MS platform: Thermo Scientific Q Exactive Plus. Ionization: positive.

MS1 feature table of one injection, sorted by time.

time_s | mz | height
780 | 600.3951 | 8.8e5
780 | 507.3501 | 6.8e5
780 | 109.1009 | 5.5e5
780 | 488.2452 | 4.7e6
780 | 813.5536 | 3.4e6
780 | 616.4056 | 2.7e6
780 | 317.2685 | 2.1e6
780 | 247.1293 | 1.7e6
780 | 87.2853 | 1.7e6
780 | 657.4777 | 1.4e6
780 | 243.2107 | 1.3e6
780 | 398.3048 | 1.2e6
780 | 91.0541 | 1.2e6
780 | 189.1636 | 1.2e6
780 | 447.2183 | 1.1e6
780 | 97.4243 | 1.0e6
780 | 540.3731 | 1.0e6
780 | 215.1794 | 9.8e5
780 | 321.2573 | 9.5e5
780 | 175.1480 | 9.3e5
780 | 195.1379 | 9.0e5
780 | 466.3526 | 9.0e5
780 | 839.5113 | 8.4e5
780 | 382.0876 | 8.3e5
780 | 181.1222 | 8.1e5
780 | 105.0697 | 8.0e5
780 | 281.2475 | 6.9e5
780 | 275.2004 | 6.7e5
780 | 299.2580 | 6.6e5
780 | 89.3183 | 6.6e5
780 | 161.1323 | 6.6e5
780 | 463.3242 | 6.5e5
780 | 485.3370 | 6.4e5
780 | 149.1324 | 6.4e5
780 | 679.4598 | 6.3e5
780 | 135.1165 | 6.0e5
780 | 450.3572 | 5.9e5
780 | 147.1166 | 5.8e5
780 | 107.0853 | 5.7e5
780 | 201.1636 | 5.7e5
